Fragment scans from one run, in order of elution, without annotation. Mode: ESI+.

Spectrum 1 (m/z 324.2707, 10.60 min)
50-100%: 324.2711. 4-15%: 99.0117; 109.0285; 112.0191; 113.0968; 124.1201; 128.0487; 133.0981; 186.2168; 200.1066; 212.1382; 221.1086; 242.1367; 252.1748; 269.2361; 281.1772; 286.3095; 304.1425; 322.1595; 322.1917; 322.2452; 322.2916.

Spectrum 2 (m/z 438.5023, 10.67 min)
50-100%: 438.4987. 15-50%: 123.1142. 4-15%: 91.0563; 95.0872; 109.1175; 121.1020; 123.0414; 137.1299; 143.1113; 175.1416; 182.1131; 187.1861; 188.1256; 191.1809; 207.0895; 214.2043; 214.2508; 226.1559; 263.0798; 265.1087; 297.1616; 301.2606; 303.1164; 313.1769; 345.2557; 369.1638; 382.4008; 436.3755.

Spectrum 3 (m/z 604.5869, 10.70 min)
50-100%: 124.0850; 604.5818. 15-50%: 125.0693; 125.0844; 205.1943; 264.2695; 543.4326; 545.4547; 546.4617; 602.5010. 4-15%: 110.0728; 123.0932; 169.1895; 207.1182; 221.1141; 224.2289; 229.1917; 250.2428; 282.3011; 284.2898; 310.3058; 321.3174; 351.3255; 376.4029; 414.3762; 481.4098; 510.2824; 544.4425.

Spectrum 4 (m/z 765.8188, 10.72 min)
50-100%: 480.5143. 15-50%: 164.0074; 184.0728; 481.5146; 625.5215. 4-15%: 217.1355; 244.0983; 269.2225; 286.3094; 287.3134; 288.3185; 452.5148; 469.3430; 477.4357; 482.5126; 510.5705; 523.5918; 599.4943; 604.5540; 626.5250; 627.5312; 710.4808; 752.5496; 761.6077; 762.6277; 763.5566; 763.6663; 765.8105.

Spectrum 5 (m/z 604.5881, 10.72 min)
50-100%: 124.0850; 604.5858. 15-50%: 117.0974; 123.0919; 125.0755; 264.2686; 284.2938; 480.5073; 482.5227; 543.4370; 544.4254; 545.4558; 546.4657; 602.5247. 4-15%: 124.8851; 250.1673; 252.2731; 265.2721; 282.2845; 335.2708; 338.3411; 343.2310; 371.3482; 517.5110; 547.5522; 572.0992; 602.3793; 602.4262.

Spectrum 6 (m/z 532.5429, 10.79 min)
50-100%: 530.4865; 532.5456. 15-50%: 95.0850; 120.9661; 121.1017; 178.1188; 216.9124; 247.2404; 259.2402; 265.2635; 267.2682; 270.3091; 279.2269; 282.2837; 284.0869; 284.2955; 291.1194; 301.1392; 334.2368; 349.3302; 365.3304; 396.3766; 485.4911; 487.3633; 498.5122; 529.4688; 529.5528; 530.5373.

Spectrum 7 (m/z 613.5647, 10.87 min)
50-100%: 613.5640. 4-15%: 110.1019; 121.1019; 126.1344; 133.0748; 136.0588; 139.1438; 267.1711; 282.3122; 308.2914; 311.2938; 312.3048; 318.9693; 325.3145; 327.2252; 334.2264; 336.3237; 339.3193; 353.3506; 408.3519; 480.5179; 481.5130; 483.5401; 546.4886; 557.5021; 610.5858; 610.6334; 611.6191.

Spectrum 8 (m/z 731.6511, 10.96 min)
50-100%: 184.0717. 15-50%: 731.6468. 4-15%: 114.0920; 151.1104; 168.0892; 174.1464; 201.1248; 208.1143; 220.1124; 251.2273; 264.8944; 269.1858; 286.2991; 338.2904; 394.2893; 454.4892; 479.3778; 589.5315; 589.5915; 591.5280; 592.5342; 612.5836; 724.1458; 727.3645; 728.6484; 729.5455; 729.5973; 729.7222.

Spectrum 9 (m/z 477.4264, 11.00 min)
50-100%: 113.1324; 139.0103; 181.1244; 264.1546; 309.1301; 398.3270; 423.3962; 431.3444; 433.2871; 475.3517. 15-50%: 121.0998; 139.0337; 187.1099; 191.1781; 196.1048; 198.1563; 222.1942; 239.2369; 242.2876; 254.2841; 275.2477; 284.2918; 309.1581; 344.0636; 434.2725; 474.3995; 475.3210; 475.3865.

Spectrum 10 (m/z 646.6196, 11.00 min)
50-100%: 264.2665. 15-50%: 262.2504; 280.2601; 282.2752; 646.6252. 4-15%: 133.0649; 142.0811; 161.1295; 211.2035; 233.1146; 252.2649; 253.2722; 263.2519; 265.2710; 266.2844; 281.2731; 283.1667; 283.2826; 283.3106; 309.2804; 311.3150; 479.2527; 483.5229; 585.4757; 600.4824; 643.5836; 644.5331; 644.6005.

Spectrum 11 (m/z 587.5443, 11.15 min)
50-100%: 587.5464. 15-50%: 531.4745. 4-15%: 109.0961; 122.0943; 124.0460; 164.1149; 175.1037; 177.1086; 219.1777; 234.0824; 235.2366; 262.2502; 275.1900; 282.3059; 285.1589; 308.2910; 309.3205; 319.3334; 323.1423; 339.1819; 355.1491; 364.2923; 449.1855; 531.4272; 566.5692; 567.5397; 584.6285; 585.6035.

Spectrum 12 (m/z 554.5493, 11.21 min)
50-100%: 254.2794; 270.2759; 311.2935; 554.5486. 15-50%: 255.2885; 266.2877; 268.2941; 282.3108; 283.3150; 298.3094; 312.2980; 492.5455; 506.5607; 510.5659; 534.5585; 551.6294; 552.6079. 4-15%: 226.2542; 280.2999; 286.3128; 325.3703; 464.5158; 482.5215; 483.0981; 493.5469; 494.5527; 520.6046; 534.6007.

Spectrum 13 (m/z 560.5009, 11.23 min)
50-100%: 560.4985. 15-50%: 325.3199; 557.5133; 557.5797; 558.5141; 558.5546. 4-15%: 149.1327; 155.0531; 268.2994; 271.2446; 279.2790; 280.2576; 283.3133; 284.2946; 286.3172; 297.2911; 307.3096; 308.2997; 308.8708; 321.1703; 401.4110; 410.4348; 412.2976; 432.3597; 492.5600; 499.4501; 557.7056; 558.4838.

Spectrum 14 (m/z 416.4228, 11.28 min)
50-100%: 416.4238. 4-15%: 121.9872; 122.1014; 137.1064; 139.1179; 148.0786; 159.1143; 161.0636; 165.0924; 166.1208; 205.0572; 213.0938; 261.1704; 283.2632; 305.1994; 319.1465; 331.0028; 350.3268; 351.9621; 371.3013; 400.2251; 414.0798; 414.3064.

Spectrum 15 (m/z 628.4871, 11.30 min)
50-100%: 560.5016. 15-50%: 561.4960; 626.6523. 4-15%: 97.0999; 109.0986; 124.0841; 139.1507; 248.2461; 255.2260; 266.2780; 285.1266; 314.2789; 321.3344; 322.3080; 337.2092; 343.2816; 372.3516; 391.2599; 466.5363; 483.4346; 510.5507; 511.5573; 521.5925; 562.4912; 571.4589; 596.9644; 625.4237; 625.5455.

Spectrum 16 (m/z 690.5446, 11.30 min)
50-100%: 690.5408. 15-50%: 687.5575; 688.5616; 688.6653. 4-15%: 149.1352; 151.0812; 152.0870; 181.1214; 184.0683; 191.1612; 221.2318; 230.1491; 247.2010; 252.9635; 344.2179; 351.1347; 357.2893; 466.5377; 468.5311; 560.4924; 561.4945; 569.4619; 627.6132; 628.5233; 631.6137; 687.5159; 688.3405; 688.6064.

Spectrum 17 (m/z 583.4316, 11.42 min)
50-100%: 583.4340. 15-50%: 187.0743; 264.2672; 311.2939; 498.3667; 499.3709; 522.6006; 555.4327. 4-15%: 111.1156; 153.1652; 163.1491; 216.9239; 254.2834; 279.1692; 298.3244; 300.3116; 306.2872; 316.3043; 325.3326; 435.1832; 462.4630; 478.5293; 483.3409; 492.5403; 494.5648; 521.3423; 537.4056; 545.5193.

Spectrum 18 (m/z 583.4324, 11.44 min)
50-100%: 483.3423; 498.3589; 583.4303. 15-50%: 129.1096; 136.0167; 168.1741; 179.1388; 187.0690; 254.2855; 264.2604; 266.2808; 271.1331; 271.2771; 282.3134; 298.3095; 311.2973; 319.2206; 321.2805; 327.1545; 453.4778; 484.3286; 493.5439; 499.3642; 509.5353; 521.5781; 522.5864; 523.5935; 556.4570.

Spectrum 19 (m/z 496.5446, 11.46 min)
50-100%: 494.5310; 496.5438. 15-50%: 268.3009. 4-15%: 206.0809; 226.2516; 240.2674; 241.2647; 242.2482; 254.2815; 255.1314; 255.2850; 258.2796; 269.3019; 272.2967; 282.3155; 286.3077; 353.3668; 450.4933; 478.5339; 479.5381; 480.5260; 488.8799; 493.5546. 0-4%: 165.1644; 252.9768; 296.3433; 297.2475; 321.0929.

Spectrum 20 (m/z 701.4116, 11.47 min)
50-100%: 184.0710. 15-50%: 701.4098. 4-15%: 95.0875; 104.1076; 125.1306; 166.0960; 167.1000; 179.1821; 185.0815; 186.1703; 222.0848; 234.8969; 241.0424; 269.1312; 323.3053; 327.1090; 458.3695; 471.5205; 567.4395; 580.5322; 641.5447; 641.5830; 643.5089; 645.4952; 698.6384; 698.9814; 699.5549; 699.5887.

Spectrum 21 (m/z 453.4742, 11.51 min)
50-100%: 453.4746. 15-50%: 186.2185; 214.2501; 242.2815; 243.2847. 4-15%: 85.1014; 111.1193; 158.1832; 159.1938; 187.2216; 189.1098; 200.2030; 215.2554; 226.2483; 230.2414; 252.2618; 254.2796; 257.2581; 259.2805; 270.3024; 282.3257; 285.3030; 285.3333; 301.1523; 323.1455; 352.2028; 411.2750; 436.4828.

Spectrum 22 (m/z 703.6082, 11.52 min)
50-100%: 184.0701. 15-50%: 166.0928; 703.6107. 4-15%: 104.1007; 124.0830; 125.1509; 132.0965; 184.1078; 185.0740; 189.1208; 237.2500; 279.1613; 306.8846; 336.2553; 337.1016; 341.2791; 429.2135; 521.2039; 564.6492; 566.5450; 586.5352; 641.5344; 641.5969; 643.5155; 644.5208; 701.5800; 701.7035; 701.8897.

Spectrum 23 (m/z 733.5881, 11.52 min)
50-100%: 184.0710; 731.5471; 733.5883. 15-50%: 124.9997; 466.5303; 522.5898; 671.6074; 674.5592; 731.6550. 4-15%: 137.0684; 174.1499; 185.0749; 195.1303; 264.2691; 341.0992; 343.2246; 348.3445; 477.4624; 482.5302; 484.1711; 510.5659; 611.5234; 612.5414; 615.5759; 671.5110; 713.5306; 730.5886; 731.7463.

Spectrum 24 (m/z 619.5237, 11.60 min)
50-100%: 559.5065; 619.5223. 15-50%: 124.0839; 268.2990; 336.3205; 557.4504; 557.4833; 558.4877; 560.5068; 604.6133; 617.4749; 617.5111; 617.5889. 4-15%: 165.1585; 177.1123; 182.0748; 233.9035; 281.2553; 292.2427; 299.1513; 307.1572; 307.3025; 320.1588; 335.3362; 431.4005; 459.2914; 547.6799; 617.3746.

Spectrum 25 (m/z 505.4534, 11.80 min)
50-100%: 256.2566; 284.2949. 15-50%: 95.0863; 137.1315; 150.0878; 154.0937; 209.1187; 210.9886; 257.2618; 258.2736; 282.3028; 291.1897; 304.3065; 309.3347; 312.3244; 319.2200; 333.2008; 333.3205; 422.4537; 446.4598; 448.3015; 452.3895; 461.4236; 471.3709; 502.4453; 503.1954; 503.4308; 503.4648.

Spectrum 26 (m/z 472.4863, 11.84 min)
50-100%: 472.4887. 4-15%: 116.0509; 121.1019; 130.1579; 149.1256; 204.1702; 222.0785; 223.0958; 243.2849; 253.1345; 255.1025; 268.2965; 301.1499; 307.1199; 341.3069; 344.2035; 360.3098; 372.7472; 381.3709; 412.1448; 413.3686; 430.3743; 457.3564; 469.5332; 470.3108; 470.3808; 470.4434. 0-4%: 190.9032.

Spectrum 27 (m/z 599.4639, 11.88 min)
50-100%: 599.4612. 15-50%: 558.5574. 4-15%: 195.0923; 221.2257; 240.2613; 254.2785; 258.2775; 271.2249; 279.1526; 282.3176; 298.3112; 311.2958; 313.1303; 326.2061; 331.1436; 334.1712; 340.2787; 431.4176; 482.5240; 492.5519; 493.5617; 533.5231; 536.7560; 541.4596; 559.5587; 560.5768; 596.6293; 597.5245.

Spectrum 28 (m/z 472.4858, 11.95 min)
50-100%: 472.4860. 4-15%: 116.0496; 118.0864; 125.1314; 134.9985; 153.0815; 172.1104; 193.0015; 230.1369; 255.2893; 258.2679; 296.2875; 335.1931; 343.2114; 358.2516; 403.3488; 417.1312; 419.5098; 431.2441; 470.3411. 0-4%: 124.0840; 179.0990; 189.0833; 233.0502; 327.1367; 349.1925; 355.2140; 462.0697.

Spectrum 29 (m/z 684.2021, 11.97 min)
50-100%: 221.0824; 239.0933; 355.0655; 359.0253; 615.4955. 15-50%: 108.0442; 147.0637; 222.0780; 224.0689; 227.0384; 240.0949; 281.0460; 299.0585; 341.0185; 343.0151; 356.0672; 357.0652; 360.0349; 361.0309; 361.2871; 429.0870; 430.0865; 431.0870; 432.0837; 477.9859; 616.4966; 617.5137; 619.5320.

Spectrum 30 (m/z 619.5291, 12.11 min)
50-100%: 619.5290. 15-50%: 124.0840; 125.0857; 141.1635; 264.2651; 342.2782; 557.4935; 559.5007; 616.5788; 617.4229; 617.4806; 617.5179. 4-15%: 98.1058; 113.1306; 125.0650; 133.0866; 238.2484; 262.2574; 282.2782; 283.2844; 309.0958; 368.3513; 373.2628; 481.5631; 558.5442; 560.5473; 562.4457; 616.5403.

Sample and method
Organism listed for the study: Homo sapiens
Instrument: maXis
This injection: dose: pH 7.5
Data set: WinCF pH Experiment Dec 2015
Repository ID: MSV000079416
